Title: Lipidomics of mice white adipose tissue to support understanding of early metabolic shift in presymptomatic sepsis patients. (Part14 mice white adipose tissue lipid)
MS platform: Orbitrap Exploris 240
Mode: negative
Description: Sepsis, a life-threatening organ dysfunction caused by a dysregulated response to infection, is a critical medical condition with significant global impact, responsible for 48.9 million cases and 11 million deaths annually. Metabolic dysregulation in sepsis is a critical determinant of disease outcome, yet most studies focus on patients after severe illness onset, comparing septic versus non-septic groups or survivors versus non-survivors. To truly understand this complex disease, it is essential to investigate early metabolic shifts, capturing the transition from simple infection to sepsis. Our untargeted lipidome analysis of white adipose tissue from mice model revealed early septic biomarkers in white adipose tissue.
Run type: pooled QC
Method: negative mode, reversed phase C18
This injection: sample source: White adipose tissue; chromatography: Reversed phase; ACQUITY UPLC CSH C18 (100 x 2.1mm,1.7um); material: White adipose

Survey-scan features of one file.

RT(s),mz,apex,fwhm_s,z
141,501.087,1.5e6,5,-
141,524.111,2.1e6,6,1
141,690.998,1.7e6,3,-
141,948.198,1.5e6,3,-
141,201.071,1.3e6,7,-
142,561.040,2.2e6,6,1
142,533.118,2.0e6,3,-
142,710.970,1.2e6,4,-
142,709.970,1.2e6,3,-
143,708.971,1.2e6,3,-
143,707.973,1.1e6,3,-
143,447.082,1.0e6,8,-
143,593.123,9.8e5,5,-
143,227.495,9.7e5,7,-
143,553.146,7.4e5,7,-
144,421.226,2.4e6,3,-
144,551.147,1.9e6,7,-
145,311.169,3.3e6,3,-
145,325.184,2.9e6,3,-
145,279.233,2.7e6,3,-
145,297.153,2.4e6,3,-
145,339.199,2.1e6,3,-
145,965.194,2.0e6,3,1
145,441.207,1.7e6,3,-
145,470.161,1.6e6,3,-
145,571.091,1.6e6,3,-
145,561.065,1.6e6,3,-
145,326.188,1.1e6,3,-
145,731.066,3.2e6,4,1
145,1133.220,1.7e6,3,1
145,297.047,1.1e6,5,-
145,431.033,1.0e6,5,-
146,707.076,2.6e6,4,1
146,581.050,1.2e6,3,-
147,1343.203,1.8e6,3,1
147,785.092,3.0e6,4,1
147,599.059,2.4e6,4,1
147,734.097,1.6e6,5,1
147,816.022,1.6e6,5,1
147,415.092,1.4e6,3,-
